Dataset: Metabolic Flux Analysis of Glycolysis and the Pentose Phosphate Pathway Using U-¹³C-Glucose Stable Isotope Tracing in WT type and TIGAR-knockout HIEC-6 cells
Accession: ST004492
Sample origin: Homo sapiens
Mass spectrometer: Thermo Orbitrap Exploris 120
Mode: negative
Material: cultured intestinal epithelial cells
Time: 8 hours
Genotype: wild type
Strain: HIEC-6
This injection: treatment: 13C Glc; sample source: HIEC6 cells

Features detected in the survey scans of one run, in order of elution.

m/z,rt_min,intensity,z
800.0492,4.05,1.2e6,-
97.7837,4.05,4.7e5,-
731.0126,4.05,6.1e5,-
158.2599,4.05,5.5e5,-
203.0740,4.06,1.4e6,-
716.0207,4.06,7.9e5,-
126.0032,4.06,6.9e5,-
830.1657,4.06,4.8e5,-
106.8953,4.06,3.7e5,-
944.0379,4.06,1.0e6,-
96.7570,4.06,6.6e5,-
470.0437,4.06,5.8e5,-
178.7610,4.06,5.3e5,-
469.0500,4.07,1.3e6,-
305.0141,4.08,1.7e6,-
551.0097,4.08,1.3e6,-
127.0013,4.09,1.4e6,-
1003.0516,4.09,1.3e6,-
387.0418,4.09,1.6e6,-
609.9941,4.09,5.0e5,-
79.5607,4.10,1.7e6,-
715.0701,4.10,1.0e6,-
96.7570,4.10,6.6e5,-
124.0016,4.10,6.3e5,-
470.0437,4.10,6.3e5,-
106.7838,4.11,9.8e5,-
606.8151,4.12,8.2e5,-
137.7589,4.12,4.9e5,-
305.0137,4.12,1.6e6,-
938.0815,4.12,1.1e6,-
388.0379,4.12,6.4e5,-
74.0247,4.13,1.7e6,-
387.0129,4.13,1.2e6,-
731.0121,4.13,9.3e5,-
692.9908,4.13,4.9e5,-
305.0336,4.14,1.5e6,-
891.0250,4.14,8.4e5,-
822.0061,4.14,8.6e5,-
551.0681,4.14,6.2e5,-
137.7588,4.14,5.1e5,-
158.9391,4.15,1.5e6,-
96.7571,4.15,5.4e5,-
633.0690,4.16,1.4e6,-
973.5288,4.16,7.7e5,-
492.9903,4.16,1.2e6,-
223.0271,4.16,1.1e6,-
82.0035,4.16,5.0e5,-
891.5260,4.16,4.5e5,-
1045.0554,4.17,5.3e5,-
973.0278,4.17,1.2e6,-
236.9769,4.17,3.7e5,-
774.9941,4.17,3.3e5,-
1014.0288,4.18,1.6e6,-
932.0266,4.18,1.5e6,-
610.9880,4.18,6.4e5,-
305.0059,4.18,5.3e5,-
263.0126,4.18,4.3e5,-
447.0348,4.18,3.7e5,-
509.0216,4.19,1.1e6,-
116.9285,4.19,8.3e5,-
76.2561,4.19,5.0e5,-
780.0009,4.19,3.4e5,-
410.9873,4.19,1.2e6,-
345.0154,4.19,8.9e5,-
727.9922,4.19,6.4e5,-
932.5283,4.19,6.3e5,-
203.0741,4.19,6.1e5,-
904.0090,4.19,1.0e6,-
390.0337,4.19,9.1e5,-
223.0129,4.19,9.0e5,-
591.0245,4.19,7.3e5,-
482.9866,4.20,6.7e5,-
550.9964,4.20,4.4e5,-
632.9912,4.20,3.6e5,-
808.9976,4.20,3.1e5,-
223.0270,4.21,7.9e5,-
528.9843,4.21,3.7e5,-
944.0065,4.21,7.1e5,-
611.0723,4.21,2.9e5,-
903.5070,4.22,3.5e5,-
305.0343,4.22,1.2e6,-
567.0062,4.22,9.7e5,-
920.5468,4.22,4.6e5,-
427.0186,4.23,7.7e5,-
644.9909,4.23,5.8e5,-
119.0543,4.23,3.3e5,-
529.0697,4.23,4.3e5,-
223.0143,4.23,3.5e5,-
563.9858,4.23,1.2e6,-
1026.5111,4.23,4.5e5,-
283.0286,4.23,4.3e5,-
108.0125,4.23,3.5e5,-
96.7571,4.23,3.1e5,-
447.0666,4.23,2.4e5,-
1015.0319,4.24,5.0e5,-
130.0874,4.24,2.6e5,-
263.0125,4.24,4.4e5,-
855.0002,4.24,3.1e5,-
319.0947,4.24,2.8e5,-
1045.0557,4.24,2.6e5,-
141.0139,4.25,1.7e6,-
271.0701,4.25,5.8e5,-
308.0308,4.25,3.6e5,-
551.0597,4.25,5.0e5,-
564.9855,4.25,2.9e5,-
575.9969,4.25,2.8e5,-
141.0339,4.25,2.2e5,-
813.0154,4.26,6.1e5,-
305.0113,4.26,6.0e5,-
726.9942,4.26,4.4e5,-
985.5100,4.26,4.0e5,-
633.0009,4.26,4.0e5,-
365.0315,4.26,2.4e5,-
528.9845,4.26,2.0e5,-
562.9879,4.26,8.6e5,-
645.9888,4.26,8.6e5,-
551.0098,4.26,3.5e5,-
821.5042,4.26,3.4e5,-
318.9744,4.26,2.6e5,-
400.9768,4.26,2.4e5,-
905.0112,4.26,2.3e5,-
1027.0119,4.26,2.1e5,-
955.9875,4.27,4.1e5,-
750.9799,4.27,3.5e5,-
833.4851,4.27,3.1e5,-
728.9928,4.27,2.1e5,-
862.0037,4.27,6.5e5,2
780.0008,4.28,3.8e5,-
218.9583,4.28,3.0e5,-
714.9974,4.28,2.2e5,-
316.9788,4.28,6.1e5,-
873.9846,4.28,5.1e5,-
915.4875,4.28,3.5e5,-
317.9767,4.28,1.5e6,-
164.0386,4.28,1.4e6,-
996.9891,4.28,3.4e5,2
88.0404,4.28,3.3e5,-
1037.9906,4.28,2.5e5,2
1009.9729,4.28,1.9e5,-
606.8085,4.28,1.7e5,-
803.9620,4.29,2.4e5,-
791.9818,4.29,5.4e5,-
926.9666,4.29,4.9e5,-
74.0247,4.29,4.8e5,-
885.9652,4.29,3.0e5,-
860.9949,4.29,1.9e5,-
1008.9696,4.30,5.1e5,-
833.9573,4.30,2.6e5,-
423.1120,4.30,1.3e6,1
483.1328,4.30,2.4e5,-
874.4862,4.30,2.3e5,-
832.9831,4.31,6.6e5,1
844.9635,4.31,4.8e5,-
914.9862,4.31,4.2e5,-
968.4694,4.31,1.8e5,-
365.1352,4.31,1.7e5,-
800.0494,4.31,1.6e5,-
398.9820,4.32,7.5e5,-
141.0135,4.32,7.4e5,-
505.1150,4.32,2.4e5,-
400.9839,4.32,2.1e5,-
783.0257,4.32,1.7e5,-
669.9506,4.32,1.6e5,-
191.9838,4.32,6.4e5,-
967.9681,4.33,3.1e5,-
709.9787,4.33,2.4e5,-
977.0208,4.33,2.5e5,-
839.4609,4.33,1.9e5,-
832.9588,4.33,1.8e5,-
762.9608,4.33,2.3e5,-
865.0285,4.33,1.7e5,-
778.9921,4.34,2.5e5,-
984.0689,4.34,2.4e5,-
387.0091,4.34,2.2e5,-
574.0540,4.34,1.2e6,1
902.0660,4.34,4.6e5,-
672.9704,4.34,1.7e5,-
119.0170,4.35,5.9e5,-
200.0540,4.35,1.4e6,-
410.0479,4.35,1.0e6,1
738.0602,4.35,9.3e5,1
158.9391,4.35,8.5e5,-
820.0632,4.35,6.5e5,1
328.0449,4.35,5.9e5,-
74.0247,4.35,4.4e5,-
143.9914,4.35,2.2e5,-
492.0510,4.36,1.4e6,1
656.0570,4.36,1.1e6,1
248.0375,4.36,2.4e5,-
217.0030,4.36,5.0e5,-
195.0614,4.36,1.9e5,-
762.0210,4.36,1.8e5,-
165.0420,4.37,4.4e5,-
844.0243,4.37,1.6e5,-
119.0170,4.37,8.0e5,-
750.9559,4.37,2.1e5,-
236.9769,4.37,4.2e5,-
247.0450,4.38,4.5e5,1
249.0162,4.38,3.3e5,-
305.0788,4.38,6.1e5,-
100.0404,4.38,5.6e5,-
351.0665,4.38,4.7e5,1
168.9894,4.38,3.4e5,-
166.0345,4.38,3.2e5,-
143.0218,4.39,4.3e5,-
696.9889,4.39,1.9e5,-
208.1190,4.39,3.3e5,-
238.9688,4.39,2.3e5,-
216.0989,4.39,1.7e5,-
85.0295,4.39,1.7e5,-
119.0170,4.40,1.1e6,1
221.0307,4.40,6.4e5,-
85.0043,4.40,5.3e5,-
335.1477,4.40,2.2e5,-
246.1095,4.40,1.8e5,-
290.0882,4.40,3.2e5,1
158.9391,4.42,1.1e6,-
236.9712,4.42,1.3e6,-
117.9287,4.42,3.5e5,-
172.9579,4.43,2.5e5,-
751.9537,4.43,2.0e5,-
614.9860,4.44,1.7e5,-
135.0299,4.45,2.6e5,-
118.9269,4.45,1.9e5,-
178.9837,4.45,3.1e5,-
223.0283,4.46,5.9e5,-
566.0433,4.46,3.6e5,1
648.0463,4.46,3.0e5,1
672.0075,4.46,2.9e5,1
754.0105,4.46,2.5e5,-
590.0043,4.46,1.9e5,-
172.9579,4.47,1.1e6,-
320.0340,4.47,5.3e5,-
119.0170,4.47,5.1e5,-
178.9837,4.47,4.9e5,-
402.0370,4.47,4.7e5,1
484.0401,4.47,4.4e5,1
154.0622,4.47,4.1e5,-
236.9528,4.47,3.2e5,-
238.0309,4.47,2.6e5,-
192.9114,4.47,2.6e5,-
176.8953,4.47,2.1e5,-
249.9867,4.47,1.9e5,-
663.0572,4.47,1.6e5,-
164.0387,4.47,1.4e6,1
172.9579,4.47,1.2e6,-
117.9287,4.47,9.3e5,-
196.9943,4.47,8.9e5,-
171.0387,4.47,7.5e5,-
195.9058,4.47,6.6e5,1
237.0915,4.47,4.1e5,-
82.9541,4.47,3.6e5,-
83.0251,4.47,3.1e5,-
232.9247,4.47,2.7e5,-
156.9444,4.47,2.3e5,-
261.0526,4.47,2.1e5,-
335.0450,4.47,1.6e5,-
499.0510,4.47,1.6e5,-
265.1479,4.47,1.6e5,-
88.0404,4.47,9.2e5,-
272.8832,4.47,5.1e5,-
135.0299,4.47,4.5e5,-
139.0434,4.47,4.2e5,-
215.0650,4.47,3.0e5,-
189.9656,4.47,2.7e5,-
179.0561,4.47,2.5e5,-
250.9846,4.47,2.4e5,-
75.0281,4.47,2.4e5,-
417.0923,4.47,2.0e5,-
208.9740,4.47,1.8e5,-
203.0285,4.47,1.6e5,-
75.0088,4.47,1.6e5,-
195.0510,4.48,7.8e5,1
332.0898,4.48,8.4e5,1
251.0633,4.48,7.3e5,-
335.0895,4.48,4.9e5,1
248.0532,4.48,3.3e5,-
188.9839,4.48,2.6e5,-
488.0848,4.48,1.6e5,-
178.0721,4.48,1.6e5,-
106.9808,4.49,1.3e6,-
101.0720,4.49,1.0e6,-
160.9359,4.49,8.3e5,-
487.1780,4.49,3.6e5,-
275.0319,4.49,3.3e5,-
499.2184,4.49,2.9e5,-
258.9870,4.49,2.2e5,-
79.9573,4.49,2.0e5,-
809.1762,4.49,1.8e5,-
421.1374,4.50,8.2e5,1
589.1887,4.50,4.3e5,-
228.0683,4.50,4.0e5,-
753.1985,4.50,2.1e5,1
314.1103,4.50,1.2e6,-
82.0298,4.50,4.3e5,-
757.2397,4.50,3.1e5,-
335.0951,4.50,3.0e5,-
732.2216,4.50,2.2e5,-
107.0250,4.50,1.9e5,-
203.0866,4.51,1.6e6,-
99.0564,4.51,4.0e5,-
98.0248,4.51,2.3e5,-
925.2907,4.51,2.0e5,-
829.2216,4.51,1.9e5,-
895.2243,4.51,1.9e5,-
649.2150,4.51,1.5e6,1
243.9761,4.51,1.2e6,1
115.9207,4.51,1.1e6,-
817.2660,4.51,1.1e6,1
395.1160,4.51,1.0e6,1
182.9867,4.51,1.0e6,-
201.0710,4.51,9.1e5,1
494.1174,4.51,7.1e5,1
985.3168,4.51,4.9e5,1
493.1198,4.51,4.6e5,-
262.0005,4.51,4.5e5,-
899.2689,4.51,4.1e5,1
99.9496,4.51,4.1e5,-
295.1023,4.51,3.1e5,-
330.0243,4.51,3.0e5,-
261.0027,4.51,2.6e5,-
539.1227,4.51,2.4e5,-
830.2207,4.51,1.7e5,-
86.0247,4.51,1.6e5,-
101.0720,4.52,1.4e6,-
563.1671,4.52,1.2e6,1
244.9740,4.52,1.2e6,-
84.0455,4.52,1.2e6,-
146.0589,4.52,1.1e6,-
731.2182,4.52,9.9e5,-
125.0357,4.52,8.2e5,1
645.1701,4.52,6.4e5,1
348.0485,4.52,6.3e5,1
347.0506,4.52,5.8e5,1
813.2213,4.52,4.5e5,1
671.1949,4.52,2.9e5,-
662.1691,4.52,2.7e5,-
298.1296,4.52,2.2e5,-
159.9392,4.52,4.9e5,-
199.9863,4.52,2.3e5,-
101.9338,4.52,2.1e5,-
981.2713,4.52,1.8e5,-
661.1707,4.52,1.8e5,-
78.2786,4.52,1.6e5,-
559.1222,4.52,4.7e5,-
329.0870,4.52,2.7e5,-
117.9287,4.53,8.3e5,-
477.1190,4.53,6.3e5,1
245.9716,4.53,5.9e5,-
727.1733,4.53,4.0e5,-
322.1132,4.53,3.5e5,-
499.1010,4.53,3.3e5,-
309.0681,4.53,3.3e5,-
585.1480,4.53,2.9e5,-
581.1042,4.53,2.6e5,-
534.0366,4.53,1.6e5,-
160.9355,4.53,1.4e6,-
641.1254,4.53,3.5e5,-
667.1514,4.53,2.7e5,-
417.0981,4.53,2.3e5,-
262.9981,4.53,1.6e5,-
167.0438,4.54,1.6e6,-
145.0588,4.54,4.5e5,-
249.0469,4.54,4.2e5,-
663.1072,4.54,2.0e5,-
203.0205,4.54,6.4e5,-
413.0530,4.54,5.9e5,1
391.0711,4.54,3.8e5,-
114.9493,4.54,3.7e5,-
172.9579,4.54,3.4e5,-
723.1284,4.54,2.7e5,-
331.0500,4.55,3.6e5,-
555.0772,4.55,3.0e5,1
577.0591,4.55,2.8e5,-
473.0741,4.55,2.8e5,1
205.0175,4.55,2.4e5,-
192.9114,4.55,3.8e5,-
719.0836,4.55,1.9e5,1
176.8952,4.56,4.1e5,-
495.0562,4.56,3.0e5,-
637.0805,4.56,2.4e5,-
159.9392,4.56,6.9e5,1
508.0096,4.56,1.6e5,-
387.0261,4.56,8.2e5,-
109.0408,4.56,7.4e5,-
172.9579,4.56,6.4e5,-
238.9128,4.56,4.4e5,-
314.9302,4.56,3.0e5,1
273.8831,4.56,2.4e5,-
178.9838,4.56,1.8e5,-
195.9058,4.57,1.5e6,1
272.8832,4.57,1.1e6,-
236.9528,4.57,7.8e5,-
192.9114,4.57,5.3e5,-
196.9943,4.57,3.2e5,-
633.0355,4.57,2.9e5,-
232.9247,4.57,2.3e5,-
177.9031,4.57,1.9e5,-
218.9423,4.57,1.8e5,-
154.9474,4.57,1.1e6,-
